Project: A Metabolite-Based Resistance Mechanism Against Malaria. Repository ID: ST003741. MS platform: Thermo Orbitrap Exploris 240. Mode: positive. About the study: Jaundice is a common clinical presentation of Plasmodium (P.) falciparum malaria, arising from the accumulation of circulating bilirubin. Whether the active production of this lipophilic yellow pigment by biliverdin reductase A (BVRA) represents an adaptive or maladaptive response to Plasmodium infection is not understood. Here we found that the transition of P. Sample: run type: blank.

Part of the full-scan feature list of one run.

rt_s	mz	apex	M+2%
959	797.0529	7.1e4	-
959	892.9973	3.0e4	-
959	800.0492	2.2e4	-
959	388.3164	1.5e4	-
959	139.0497	1.5e4	-
959	893.9945	3.4e4	-
959	760.4980	2.6e4	-
959	757.0502	2.4e4	-
959	759.0013	2.3e4	-
959	452.3210	1.8e4	-
959	796.1565	1.6e4	-
960	890.9994	5.1e4	-
960	759.2497	4.2e4	-
960	842.6641	2.9e4	-
960	757.0999	2.4e4	-
960	840.6099	2.2e4	-
961	799.5267	2.9e4	-
961	895.8235	1.8e4	-
961	324.8824	1.8e4	-
961	244.1901	1.7e4	-
961	799.9433	1.3e4	-
962	800.1542	3.3e4	-
962	759.7022	3.2e4	-
962	799.7378	2.8e4	-
962	799.9965	2.1e4	-
962	187.9808	1.7e4	-
963	841.4441	8.4e4	-
963	759.4519	5.1e4	-
963	799.0529	3.9e4	-
963	233.1855	1.9e4	-
963	233.0781	1.9e4	-
964	799.2111	4.7e4	-
964	844.7209	1.9e4	-
965	799.1575	7.9e4	-
965	759.5008	3.8e4	-
965	891.2356	2.8e4	-
965	797.3685	2.3e4	-
965	842.3855	2.2e4	-
965	244.1538	1.4e4	-
966	799.3160	6.7e4	-
966	843.4986	6.5e4	-
966	96.0441	3.1e4	-
966	842.9996	2.8e4	-
966	757.4994	2.5e4	-
966	163.1325	2.0e4	-
966	378.3570	1.5e4	-
967	796.3154	3.2e4	-
967	757.4514	2.4e4	-
967	891.8231	2.3e4	-
967	803.1533	1.8e4	-
967	800.4194	1.8e4	-
967	238.9069	1.6e4	-
967	171.1376	1.4e4	-
968	796.8949	5.9e4	-
968	893.2346	5.3e4	-
968	799.6854	3.6e4	-
968	892.1750	2.3e4	-
968	368.2635	1.4e4	-
969	757.2506	5.6e4	-
969	893.0575	3.0e4	-
969	842.9450	3.0e4	-
969	892.2317	2.8e4	-
969	843.3306	2.7e4	-
969	845.5544	2.1e4	-
970	759.1997	3.5e4	-
970	388.3163	1.7e4	-
970	138.0910	1.5e4	-
971	840.3889	3.1e4	-
971	842.8873	2.7e4	-
971	892.4097	2.3e4	-
972	857.1665	3.4e4	-
972	759.1504	2.3e4	-
972	133.1050	1.7e4	-
972	452.3209	1.7e4	-
973	857.2676	3.3e4	-
973	798.3154	2.5e4	-
973	857.7670	1.2e4	-
973	890.7052	9.6e4	-
973	843.8336	5.0e4	-
973	127.0863	2.0e4	-
973	338.2531	1.8e4	-
973	277.2004	1.8e4	-
973	762.0460	1.5e4	-
973	757.0512	1.4e4	-
974	143.9585	4.8e4	-
974	800.3124	3.2e4	-
974	798.2615	1.8e4	-
974	310.2218	1.6e4	-
974	292.8869	1.6e4	-
974	256.2993	1.4e4	-
975	841.0550	6.3e4	-
975	857.3676	4.6e4	-
975	843.3877	3.4e4	-
975	723.2406	3.3e4	-
975	798.6307	2.3e4	-
975	368.2636	1.6e4	-
975	272.1852	1.5e4	-
975	285.9082	1.3e4	-
976	841.6670	5.8e4	-
976	890.5282	5.7e4	-
976	893.1168	3.7e4	-
976	845.2751	1.9e4	-
976	95.0601	1.4e4	-
977	890.5868	8.4e4	-
977	759.5518	4.5e4	-
977	757.3003	3.7e4	-
977	723.5269	2.3e4	-
977	171.1376	1.5e4	-
978	843.9955	3.0e4	-
978	802.0516	2.1e4	-
978	145.0969	1.6e4	-
978	400.3050	1.6e4	-
978	173.1362	1.5e4	-
979	841.1654	8.9e4	-
979	797.1059	8.8e4	-
979	841.1110	7.4e4	-
979	891.0590	5.0e4	-
979	757.1509	3.6e4	-
979	779.7901	3.2e4	-
979	840.4423	2.7e4	-
979	844.0563	2.2e4	-
979	799.7874	2.0e4	-
979	187.9808	1.8e4	-
980	843.7775	5.6e4	-
980	891.2359	2.3e4	-
980	893.0555	2.3e4	-
980	846.6056	1.5e4	-
981	843.6110	4.9e4	-
981	843.9444	2.9e4	-
981	846.9953	2.4e4	-
981	797.5261	2.1e4	-
982	841.5550	6.9e4	-
982	844.1646	2.6e4	-
982	779.4252	1.7e4	-
982	801.2611	1.5e4	-
982	302.1956	1.3e4	-
983	890.6461	9.0e4	-
983	844.5524	2.8e4	-
983	849.1627	2.7e4	-
983	892.8815	2.7e4	-
983	799.7370	2.4e4	-
983	757.4003	2.3e4	-
983	842.9442	1.9e4	-
984	843.8343	5.3e4	-
984	797.3159	4.7e4	-
984	802.4703	2.2e4	-
985	841.3331	1.0e5	-
985	890.8228	9.6e4	-
985	759.3508	7.0e4	-
985	757.4514	3.7e4	-
985	842.7205	3.1e4	-
985	802.3637	2.7e4	-
985	796.7915	2.4e4	-
985	199.9876	2.0e4	-
985	799.2635	6.7e4	-
985	893.2931	5.3e4	-
985	857.4684	5.0e4	-
985	799.6324	3.3e4	-
985	84.9594	1.9e4	-
986	799.5801	3.6e4	-
986	847.6594	2.8e4	-
986	840.3312	2.3e4	-
987	759.4014	5.8e4	-
987	893.2336	3.8e4	-
987	760.1966	3.1e4	-
987	842.5549	3.0e4	-
987	161.9692	2.9e4	-
987	846.9395	2.7e4	-
987	299.1823	1.5e4	-
988	893.1768	6.6e4	-
988	796.8414	5.2e4	-
988	844.6071	3.8e4	-
988	779.4261	2.6e4	-
988	762.2470	2.1e4	-
988	310.2217	1.6e4	-
989	759.3011	6.9e4	-
989	857.5682	4.0e4	-
989	844.3846	2.9e4	-
989	723.2402	2.8e4	-
989	75.0551	2.3e4	-
989	797.4740	2.2e4	-
989	846.6628	2.0e4	-
989	244.1902	1.7e4	-
989	114.1275	1.5e4	-
990	762.1977	2.6e4	-
990	759.8977	1.6e4	-
991	843.7228	8.2e4	-
991	890.8819	8.0e4	-
991	799.5271	4.4e4	-
991	723.4299	2.4e4	-
992	797.1585	1.1e5	-
992	797.3161	6.5e4	-
992	759.5013	5.5e4	-
992	797.3690	3.9e4	-
992	892.9956	3.6e4	-
992	757.1003	3.5e4	-
992	842.8330	3.1e4	-
992	798.5258	2.3e4	-
992	126.0547	1.8e4	-
992	292.8870	1.8e4	-
